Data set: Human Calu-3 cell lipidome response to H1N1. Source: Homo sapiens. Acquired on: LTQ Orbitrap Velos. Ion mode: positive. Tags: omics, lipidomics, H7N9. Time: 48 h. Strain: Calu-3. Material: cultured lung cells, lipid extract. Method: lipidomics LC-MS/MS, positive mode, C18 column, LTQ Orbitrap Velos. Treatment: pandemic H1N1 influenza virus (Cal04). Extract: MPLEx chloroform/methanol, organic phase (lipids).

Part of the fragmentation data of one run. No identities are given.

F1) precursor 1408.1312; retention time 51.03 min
(703.6636,791) | (704.6315,999) | (705.5932,287) | (718.6272,55) | (886.7008,491)
(887.6570,745) | (888.6366,290)

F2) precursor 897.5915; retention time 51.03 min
(184.0710,405) | (207.9971,70) | (283.0150,999) | (287.2703,70) | (324.9657,105)
(359.2555,75) | (408.8538,74) | (490.1118,72) | (560.2431,71) | (637.5091,110)

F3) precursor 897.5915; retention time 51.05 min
(510.5493,150) | (536.5331,162) | (615.6913,330) | (637.5064,999) | (799.5936,274)
(815.9539,270) | (838.8000,217) | (847.8063,215) | (862.2942,249) | (879.7388,262)

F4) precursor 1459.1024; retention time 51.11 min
(703.6510,489) | (756.5982,742) | (770.5928,120) | (939.7067,999)

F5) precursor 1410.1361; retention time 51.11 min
(124.9983,45) | (184.0706,999) | (185.0741,226) | (186.0749,123)

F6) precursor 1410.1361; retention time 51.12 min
(703.6262,237) | (704.5946,642) | (705.6125,999) | (706.6317,656) | (707.6052,214)
(886.7249,63) | (887.7195,310) | (888.7448,611) | (889.7086,593) | (890.7072,237)

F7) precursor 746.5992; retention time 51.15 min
(184.0097,999) | (185.1218,41) | (486.3544,67) | (686.5601,44) | (728.3032,56)
(738.0314,55)

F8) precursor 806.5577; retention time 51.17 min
(184.0312,999) | (185.0486,150) | (725.7113,305) | (789.8237,76)

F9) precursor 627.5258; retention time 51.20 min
(91.0530,209) | (95.0843,364) | (105.0684,183) | (109.0997,227) | (119.0839,267)
(133.0992,196) | (203.1762,190) | (264.2645,171) | (341.3001,999) | (627.5259,390)

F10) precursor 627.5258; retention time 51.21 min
(265.2539,55) | (269.2551,80) | (287.2255,50) | (341.3484,999) | (503.5286,258)

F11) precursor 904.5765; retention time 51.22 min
(502.4933,454) | (632.4309,392) | (644.6771,550) | (824.6929,380) | (828.5725,816)
(845.9071,662) | (872.4912,843) | (874.9707,487) | (887.0320,999) | (887.8512,469)

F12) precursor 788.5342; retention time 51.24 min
(184.0554,484) | (603.5773,999) | (647.5511,440) | (729.5768,58) | (770.6726,136)

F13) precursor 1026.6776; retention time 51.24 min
(245.0183,46) | (256.2614,105) | (266.2794,96) | (284.2915,249) | (302.3009,103)
(522.5167,999) | (540.5281,130) | (631.6901,48) | (672.3162,53) | (847.4493,45)

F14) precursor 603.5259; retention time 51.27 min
(95.0843,769) | (97.0999,299) | (109.0997,572) | (111.1153,156) | (121.0995,264)
(123.1151,319) | (135.1148,226) | (265.2487,175) | (341.3003,831) | (603.5251,999)

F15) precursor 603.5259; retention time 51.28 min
(245.1696,45) | (265.2171,168) | (313.2505,119) | (321.2650,44) | (341.2794,999)

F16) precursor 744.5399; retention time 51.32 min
(184.0968,999) | (431.1216,45) | (571.6410,54) | (573.5838,45) | (684.5894,551)
(685.4933,150) | (708.0588,56) | (725.6382,124) | (726.9399,74) | (736.6770,49)

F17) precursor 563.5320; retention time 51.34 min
(141.0417,143) | (203.0726,144) | (225.2475,389) | (265.2375,208) | (307.3510,169)
(321.2653,107) | (323.3630,178) | (339.4007,176) | (507.5493,108) | (545.5988,999)

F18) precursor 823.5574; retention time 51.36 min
(184.0930,999) | (591.5638,335) | (640.6294,330) | (651.7239,439) | (677.5330,345)
(764.5063,441) | (765.6418,648) | (767.3704,394) | (769.6436,414) | (791.2888,390)

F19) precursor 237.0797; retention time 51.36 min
(116.9665,882) | (134.9768,114) | (195.0333,999) | (237.0799,55)

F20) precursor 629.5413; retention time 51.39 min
(93.0687,231) | (95.0844,710) | (97.0999,226) | (107.0841,206) | (109.0997,473)
(121.0995,352) | (123.1152,220) | (135.1149,262) | (339.2845,375) | (629.5412,999)

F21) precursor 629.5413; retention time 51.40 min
(265.3053,48) | (273.2761,50) | (289.1859,45) | (339.3152,999) | (341.1551,101)
(342.4071,84) | (343.3704,52) | (345.2937,118) | (347.3237,46) | (555.6400,54)

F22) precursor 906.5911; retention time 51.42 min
(280.7982,119) | (287.0436,244) | (386.0211,136) | (388.0819,280) | (429.1656,407)
(724.5146,236) | (847.5852,418) | (848.6100,999) | (850.4536,136) | (888.6448,188)

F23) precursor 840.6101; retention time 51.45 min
(184.0439,646) | (502.4179,197) | (553.6161,170) | (655.6218,438) | (698.4526,221)
(766.7406,197) | (781.5488,999) | (794.6486,173) | (822.8783,525) | (823.6676,254)

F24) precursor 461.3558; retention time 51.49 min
(95.0628,46) | (98.8942,45) | (104.9186,41) | (133.8274,40) | (136.9952,42)
(149.0212,999) | (192.1494,43) | (270.1525,44) | (440.6771,45)

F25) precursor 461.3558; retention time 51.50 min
(141.1007,653) | (269.3379,662) | (289.1968,817) | (303.2741,999) | (391.2375,243)
(401.4453,330) | (402.2256,340) | (433.3960,785) | (442.8228,462) | (444.9906,426)

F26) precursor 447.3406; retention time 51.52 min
(141.0491,616) | (184.1385,124) | (289.1009,999) | (304.3583,55) | (307.2423,262)
(404.2293,65) | (417.0764,58) | (429.3761,225) | (431.0786,539) | (436.8643,53)

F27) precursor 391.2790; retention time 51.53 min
(113.0952,190) | (148.9685,729) | (167.1048,277) | (261.1851,244) | (265.1219,72)
(279.1625,999) | (335.2155,84) | (347.2838,109) | (373.4036,341) | (374.3581,152)

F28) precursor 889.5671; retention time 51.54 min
(583.4590,325) | (588.6438,192) | (605.3904,204) | (629.5765,999) | (630.2521,233)
(704.7378,227) | (762.6078,180) | (831.6062,337) | (846.8287,302) | (871.7850,856)

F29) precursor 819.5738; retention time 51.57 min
(184.0847,120) | (521.2980,130) | (634.6465,92) | (636.5350,194) | (670.5397,99)
(675.0409,90) | (759.5951,397) | (760.7113,157) | (801.5953,126) | (819.5687,999)

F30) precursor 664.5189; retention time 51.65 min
(184.0087,999) | (608.4733,62) | (656.3261,72) | (664.5286,233)

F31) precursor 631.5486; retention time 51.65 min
(93.0686,229) | (95.0843,338) | (96.0876,132) | (97.0999,131) | (107.0840,173)
(109.0997,218) | (121.0994,176) | (123.1151,106) | (163.1457,122) | (631.5475,999)

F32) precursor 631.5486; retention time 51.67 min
(339.3636,163) | (340.4057,262) | (341.3707,233) | (343.3515,211) | (345.3781,396)
(346.3219,999) | (347.2663,717) | (539.6638,185) | (557.5717,240) | (575.8281,150)

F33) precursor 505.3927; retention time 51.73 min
(269.0434,237) | (283.0768,187) | (405.3599,215) | (445.4724,399) | (449.4940,204)
(460.4081,325) | (469.9879,356) | (487.3882,999) | (496.3973,481) | (499.2186,540)

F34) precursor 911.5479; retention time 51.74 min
(282.9679,580) | (629.5735,246) | (651.5801,999) | (669.5466,67)

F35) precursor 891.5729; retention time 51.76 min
(629.5245,482) | (630.7778,154) | (631.6483,999) | (632.6831,100) | (706.7809,113)
(804.6479,100) | (833.6862,338) | (855.5844,189) | (873.8569,975) | (891.5632,721)

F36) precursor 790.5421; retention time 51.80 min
(184.0931,899) | (185.0870,90) | (591.4536,98) | (605.5979,739) | (649.5514,120)
(692.4878,160) | (731.5917,219) | (747.6963,78) | (772.6477,999) | (773.4537,298)

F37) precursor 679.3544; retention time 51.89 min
(184.0430,224) | (185.0680,66) | (479.3730,91) | (511.2787,83) | (539.3102,73)
(567.4395,217) | (623.5240,999) | (651.6921,78) | (661.5348,105) | (662.7342,152)

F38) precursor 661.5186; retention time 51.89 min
(264.2645,580) | (280.2594,226) | (502.4903,999) | (520.5004,647)

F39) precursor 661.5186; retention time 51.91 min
(520.5320,999) | (643.5024,271)

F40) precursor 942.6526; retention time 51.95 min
(604.6382,267) | (682.6725,253) | (728.6117,281) | (757.6985,243) | (765.9536,273)
(771.7019,396) | (907.8878,260) | (923.9219,999) | (924.7222,971) | (925.8356,478)

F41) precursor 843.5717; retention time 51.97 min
(183.9827,233) | (361.2843,999) | (362.2136,591) | (475.4416,333) | (583.5656,227)
(673.4265,228) | (783.7467,289) | (807.7145,198) | (825.6544,946) | (826.4431,452)

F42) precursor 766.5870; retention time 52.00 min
(184.0415,157) | (583.5432,112) | (623.5594,59) | (624.7336,71) | (625.5598,772)
(668.5460,49) | (707.4707,999) | (708.5231,440) | (748.5367,56) | (749.4557,86)

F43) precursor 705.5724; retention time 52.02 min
(184.0554,999) | (185.0354,187) | (186.0197,85) | (687.6045,126)

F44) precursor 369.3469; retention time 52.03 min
(95.0843,87) | (109.0998,118) | (135.1149,162) | (147.1148,206) | (149.1303,89)
(161.1302,213) | (175.1456,102) | (243.2072,81) | (259.2383,85) | (369.3464,999)

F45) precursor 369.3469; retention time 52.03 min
(135.0953,464) | (161.1451,569) | (189.1381,450) | (203.1614,553) | (233.2080,716)
(243.1965,999) | (257.2322,550) | (259.2404,661) | (273.2501,529) | (287.2641,772)

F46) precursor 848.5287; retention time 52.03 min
(120.9644,182) | (124.0352,68) | (222.0104,999) | (341.3003,42) | (627.5250,52)
(649.5071,159)

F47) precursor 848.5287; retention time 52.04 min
(221.9475,999) | (627.5690,190) | (649.5603,778) | (747.5171,885)

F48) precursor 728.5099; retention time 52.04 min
(146.9797,999) | (184.0705,122) | (441.2316,41) | (523.4644,457) | (544.4892,41)
(545.4454,397) | (669.4359,103)

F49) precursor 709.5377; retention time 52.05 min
(184.0706,999) | (185.0742,354) | (186.0749,274) | (187.0784,41)

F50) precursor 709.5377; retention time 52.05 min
(183.9737,999) | (185.0871,417) | (185.9937,320) | (187.0765,52)

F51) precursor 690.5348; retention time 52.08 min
(184.0412,999) | (185.0532,77) | (450.1808,41) | (662.3547,41)

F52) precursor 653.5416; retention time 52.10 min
(91.0531,442) | (93.0687,316) | (95.0844,631) | (97.0999,239) | (105.0686,350)
(109.0998,441) | (119.0840,414) | (131.0837,256) | (133.0993,275) | (653.5396,999)

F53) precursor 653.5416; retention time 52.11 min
(185.1322,85) | (203.0912,84) | (211.1642,78) | (267.2632,120) | (269.1969,79)
(295.1996,172) | (341.2686,999) | (367.2989,501) | (369.3035,342) | (635.4424,136)

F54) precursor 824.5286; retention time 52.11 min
(95.0843,82) | (120.9645,754) | (124.0353,156) | (184.0706,124) | (195.0000,80)
(222.0106,999) | (223.0143,107) | (339.2845,424) | (367.3156,410) | (604.5294,74)

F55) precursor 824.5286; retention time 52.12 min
(221.9646,999) | (339.4061,94) | (459.2766,838) | (487.3026,859) | (563.3818,97)
(644.6874,96) | (724.6287,416) | (765.6693,93) | (769.4857,121) | (807.6736,368)

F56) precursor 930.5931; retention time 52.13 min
(286.9655,414) | (299.0349,253) | (595.7710,303) | (607.0900,484) | (668.6589,261)
(871.7592,453) | (911.6495,305) | (912.7340,999) | (913.8274,421) | (915.3969,278)

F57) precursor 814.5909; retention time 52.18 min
(184.1075,916) | (464.4969,168) | (563.6144,206) | (629.7316,167) | (630.5362,169)
(631.9119,415) | (729.7107,999) | (736.4927,254) | (755.6423,421) | (796.7102,554)

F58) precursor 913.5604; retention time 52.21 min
(184.0706,133) | (283.0149,999) | (284.0182,282) | (285.0193,187) | (631.5482,122)
(653.5292,60)

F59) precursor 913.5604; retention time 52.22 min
(282.9838,533) | (284.0450,125) | (284.9948,65) | (629.5612,71) | (630.6680,64)
(631.5963,204) | (651.5844,249) | (652.6116,462) | (653.6050,999) | (671.7153,64)

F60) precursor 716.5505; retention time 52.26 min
(183.9881,999) | (656.5214,54) | (697.7600,46) | (699.2863,55)

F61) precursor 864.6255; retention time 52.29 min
(146.9798,133) | (153.8480,65) | (184.0705,999) | (237.1694,63) | (256.2588,90)
(266.2787,67) | (284.2903,155) | (477.4351,65) | (522.5160,700) | (681.5375,72)

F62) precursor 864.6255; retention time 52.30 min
(522.5526,47) | (540.5466,999) | (597.9576,48) | (665.5792,54) | (702.6755,232)
(779.5796,100) | (805.6051,215) | (806.6752,88) | (846.7163,282) | (847.5986,97)

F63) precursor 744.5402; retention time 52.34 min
(184.0114,999) | (184.9901,51) | (461.2280,71) | (621.6113,142) | (685.4852,280)
(686.5109,428)

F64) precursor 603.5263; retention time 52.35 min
(245.2366,174) | (247.1557,246) | (263.2241,448) | (265.2442,999) | (267.2732,211)
(319.2365,670) | (321.3103,328) | (339.3718,114) | (341.3440,476) | (529.5804,416)

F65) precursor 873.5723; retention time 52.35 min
(97.0994,42) | (184.0704,999) | (185.0739,120) | (264.2631,46) | (269.2205,43)
(283.0149,305) | (285.0173,43) | (640.8997,41) | (669.6429,43) | (786.4095,45)

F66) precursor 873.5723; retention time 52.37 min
(283.0448,307) | (590.6373,120) | (591.6293,395) | (613.6978,999) | (687.6807,110)
(688.6873,126) | (786.6042,307) | (787.4884,227) | (813.6635,207) | (855.7628,399)

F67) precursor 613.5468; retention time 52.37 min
(91.0530,664) | (95.0842,152) | (119.0839,148) | (255.2281,999) | (256.2313,812)
(283.2590,918) | (284.2624,869) | (501.2395,161) | (520.5001,519) | (521.5044,423)

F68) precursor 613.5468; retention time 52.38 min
(203.1975,364) | (213.1908,171) | (269.1848,999) | (271.2902,186) | (287.3088,216)
(309.3647,300) | (381.4545,137) | (423.3947,149) | (522.6958,169) | (527.1238,121)

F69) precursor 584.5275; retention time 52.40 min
(311.3042,205) | (371.3366,353) | (479.2563,122) | (508.3080,165) | (524.5228,227)
(528.3734,150) | (542.8309,187) | (565.5369,166) | (566.5441,999) | (567.5403,691)

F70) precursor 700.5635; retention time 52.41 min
(184.0702,177) | (252.2646,87) | (264.2646,999) | (282.2749,107) | (520.5032,54)

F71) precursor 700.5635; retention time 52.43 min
(185.2300,86) | (347.1249,108) | (403.1730,113) | (500.5428,97) | (520.6653,185)
(561.4521,103) | (641.4586,332) | (642.4457,110) | (682.7362,999) | (683.7725,255)

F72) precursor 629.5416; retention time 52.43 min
(93.0686,350) | (95.0843,732) | (97.0999,247) | (107.0841,290) | (109.0997,460)
(121.0994,420) | (123.1152,226) | (135.1149,314) | (341.3002,734) | (629.5405,999)

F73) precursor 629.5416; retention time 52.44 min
(271.2258,70) | (339.2874,117) | (341.2955,999) | (342.2592,79) | (345.2440,102)

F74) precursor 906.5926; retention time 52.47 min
(429.0657,115) | (650.3110,94) | (651.1775,124) | (714.5807,83) | (744.6375,999)
(846.5596,182) | (847.8356,243) | (874.6823,80) | (888.4919,387) | (889.2118,132)

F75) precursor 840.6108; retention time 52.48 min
(574.2811,121) | (633.9216,109) | (654.5669,144) | (655.6444,483) | (657.6915,178)
(755.6556,999) | (781.5857,828) | (817.4080,135) | (822.7679,726) | (823.6860,186)

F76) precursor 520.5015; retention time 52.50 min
(252.2648,120) | (264.2646,999) | (282.2749,199) | (502.4905,56) | (520.5003,49)

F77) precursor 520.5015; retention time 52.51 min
(256.2803,50) | (264.2261,902) | (282.3085,186) | (490.5120,133) | (502.5155,999)
(503.4003,85)

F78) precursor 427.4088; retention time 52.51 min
(97.1003,93) | (101.0585,488) | (111.0426,999) | (111.1152,41) | (129.0529,561)
(139.1102,52) | (147.0626,44) | (185.1145,95) | (203.1250,58) | (269.2051,46)

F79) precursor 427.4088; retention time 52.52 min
(129.0486,230) | (141.1179,55) | (153.1263,93) | (269.1490,999) | (287.1563,270)
(315.2260,102) | (367.2396,90) | (369.2621,97) | (384.2242,66) | (409.3025,260)

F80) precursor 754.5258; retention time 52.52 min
(146.9797,947) | (184.0706,163) | (549.4797,452) | (571.4608,999) | (695.4518,616)
(754.5247,353)

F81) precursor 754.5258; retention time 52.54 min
(571.5830,114) | (572.6089,167) | (695.5184,772) | (696.5453,999)

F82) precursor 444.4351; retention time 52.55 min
(282.3500,125) | (341.1979,115) | (345.1954,102) | (346.8589,85) | (381.2764,75)
(408.4288,62) | (426.4390,177) | (427.5132,328) | (428.1781,122) | (429.1686,999)

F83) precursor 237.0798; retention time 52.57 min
(116.9665,999) | (134.9767,112) | (195.0332,837)

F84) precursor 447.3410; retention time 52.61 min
(99.1356,126) | (141.1723,477) | (289.1022,999) | (307.1932,241) | (429.4702,59)
(431.1392,69)

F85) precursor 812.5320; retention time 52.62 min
(120.9642,42) | (184.0704,999) | (207.9950,224) | (341.2998,168) | (605.5405,64)
(627.5247,154)

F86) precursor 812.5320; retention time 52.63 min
(184.1113,66) | (207.9174,58) | (341.2628,52) | (605.5286,61) | (627.5054,999)
(714.7010,128) | (725.3424,173) | (753.5591,162) | (754.5809,61) | (794.7019,162)

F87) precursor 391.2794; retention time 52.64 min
(191.1674,171) | (195.1683,440) | (260.9852,306) | (330.7912,835) | (355.4003,275)
(373.1537,999) | (373.8979,817)

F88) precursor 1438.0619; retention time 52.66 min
(705.7028,358) | (706.6055,538) | (720.6296,74) | (732.5818,999) | (733.6088,167)
(746.5862,113) | (915.6121,483) | (916.6929,175)

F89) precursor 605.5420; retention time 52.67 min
(95.0843,495) | (97.0999,232) | (109.0997,339) | (111.1153,127) | (121.0995,130)
(123.1151,170) | (135.1149,123) | (149.1302,87) | (265.2487,158) | (605.5417,999)

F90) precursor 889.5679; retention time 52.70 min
(283.0779,338) | (607.6527,201) | (628.6177,337) | (629.5906,999) | (651.6084,171)
(829.4733,187) | (831.0326,208) | (871.7170,624) | (872.7328,287) | (880.3905,247)

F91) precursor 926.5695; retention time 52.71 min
(283.0356,288) | (569.2623,396) | (570.0814,212) | (667.7628,243) | (732.6329,999)
(738.6074,295) | (867.6539,305) | (894.6477,336) | (908.7313,764) | (909.5957,879)

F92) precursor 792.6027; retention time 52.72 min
(184.0764,325) | (605.6282,100) | (606.6864,61) | (607.6826,223) | (609.5192,163)
(651.5826,112) | (733.5723,999) | (734.6824,163) | (774.9525,116) | (775.8168,51)

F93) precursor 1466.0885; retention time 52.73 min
(732.6608,888) | (733.6229,999) | (734.5959,198) | (746.6476,129) | (747.6423,162)
(915.6951,46) | (916.7151,67) | (1406.1090,48)

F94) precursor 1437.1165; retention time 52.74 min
(704.7481,44) | (705.6451,709) | (719.6771,49) | (732.6036,999) | (746.6790,96)
(915.6727,956)

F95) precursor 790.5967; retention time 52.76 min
(184.1089,441) | (459.4887,72) | (591.3954,178) | (604.7462,290) | (605.7231,999)
(649.7361,214) | (692.6738,152) | (731.6711,339) | (772.8542,70) | (773.6669,169)

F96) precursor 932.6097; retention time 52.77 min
(286.9385,817) | (487.6526,307) | (581.3950,333) | (612.7399,330) | (647.3248,369)
(873.6971,530) | (874.7659,562) | (913.9302,303) | (914.8722,999) | (915.7554,533)

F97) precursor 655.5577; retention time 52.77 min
(91.0530,527) | (93.0686,307) | (95.0843,820) | (97.0999,284) | (105.0685,468)
(109.0997,520) | (119.0839,534) | (133.0993,440) | (203.1764,293) | (655.5558,999)

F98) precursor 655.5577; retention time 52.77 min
(145.1420,137) | (201.1215,151) | (203.1371,255) | (215.1564,191) | (267.3283,197)
(297.2528,264) | (315.1918,180) | (341.2870,675) | (353.2878,113) | (371.2966,999)

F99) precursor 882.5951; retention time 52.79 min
(184.0583,645) | (255.2276,821) | (269.2467,195) | (601.3590,191) | (752.9418,177)
(789.4460,226) | (822.6575,999) | (826.4397,180) | (864.8833,493) | (865.6027,154)

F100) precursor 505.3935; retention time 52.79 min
(95.0840,999) | (108.0429,850) | (109.1000,680) | (111.1431,524) | (156.1068,490)
(234.1612,518) | (256.2597,851) | (266.2835,767) | (267.2837,944) | (462.7329,505)

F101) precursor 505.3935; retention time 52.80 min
(125.0158,87) | (256.2821,73) | (257.2402,141) | (266.3085,999) | (269.0310,123)
(343.0375,133) | (417.3573,203) | (443.6533,94) | (446.4044,101) | (494.9484,144)

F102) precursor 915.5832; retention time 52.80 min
(184.0705,999) | (297.2527,58) | (315.2637,124) | (341.3005,189) | (371.2888,216)
(655.5560,110) | (732.5364,52) | (915.5764,75)

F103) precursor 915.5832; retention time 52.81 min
(297.2911,46) | (655.6052,999) | (897.5845,54)

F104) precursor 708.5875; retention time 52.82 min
(184.0706,999) | (185.0742,304) | (186.0748,193)

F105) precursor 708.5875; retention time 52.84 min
(183.9829,999) | (184.9874,298) | (185.9858,321) | (690.6207,54)

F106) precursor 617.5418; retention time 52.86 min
(95.0843,717) | (97.0637,136) | (97.0999,247) | (109.0997,508) | (111.1154,138)
(121.0996,171) | (123.1152,283) | (161.1300,160) | (341.3004,999) | (617.5405,426)

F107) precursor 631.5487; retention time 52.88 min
(93.0687,503) | (95.0843,999) | (97.0999,471) | (109.0998,587) | (121.0995,477)
(135.1149,393) | (341.3002,406) | (342.3038,779) | (343.3062,383) | (631.5500,607)

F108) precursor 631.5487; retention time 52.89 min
(272.3423,76) | (275.3461,48) | (293.3218,64) | (341.3513,487) | (342.2878,999)
(343.3158,711) | (345.3690,62) | (346.2678,70) | (347.2803,50) | (557.6342,46)

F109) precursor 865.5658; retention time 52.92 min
(328.1505,151) | (582.4608,116) | (583.4756,199) | (606.7491,113) | (633.5294,138)
(681.6042,158) | (755.7047,124) | (785.7189,165) | (807.7111,266) | (848.5607,999)

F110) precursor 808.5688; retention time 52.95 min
(183.9889,999) | (185.0521,67) | (707.6908,42) | (748.9319,49) | (749.6978,163)
(790.5062,42)

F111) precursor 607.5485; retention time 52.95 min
(95.0843,485) | (96.0876,201) | (97.0999,252) | (109.0998,301) | (110.1031,152)
(111.1153,147) | (121.0995,173) | (123.1150,157) | (135.1148,182) | (607.5480,999)

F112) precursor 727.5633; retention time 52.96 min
(146.9796,834) | (522.5161,241) | (544.4977,999) | (668.4882,174)

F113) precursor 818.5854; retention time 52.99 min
(184.0254,999) | (258.0714,490) | (495.5821,173) | (518.4354,229) | (522.7507,183)
(580.1956,161) | (720.6128,272) | (725.5957,187) | (759.4708,957) | (800.4540,552)

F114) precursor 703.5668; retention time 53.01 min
(184.0589,999) | (247.7481,119) | (279.0767,129) | (468.9177,100) | (646.4753,150)
(685.7208,224) | (686.4133,63) | (692.8908,210)

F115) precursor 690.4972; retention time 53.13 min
(184.0379,999) | (549.6572,82) | (561.5396,41) | (630.5746,82) | (671.5290,59)
(672.7471,75)

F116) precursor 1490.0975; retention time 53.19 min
(732.6111,945) | (746.6346,143) | (758.6379,999) | (772.6212,134) | (915.7639,45)
(941.6852,66) | (1431.0968,62)

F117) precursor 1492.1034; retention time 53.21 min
(732.6000,808) | (733.5942,938) | (734.6917,198) | (746.6636,135) | (747.6445,152)
(758.6014,842) | (759.6298,999) | (760.5928,290) | (772.6334,111) | (773.6212,170)

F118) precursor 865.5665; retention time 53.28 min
(605.5997,43) | (680.6062,66) | (682.7087,96) | (780.5885,999) | (781.4136,54)
(783.6422,129) | (791.6195,51) | (805.6970,44) | (806.5326,72) | (820.6968,57)
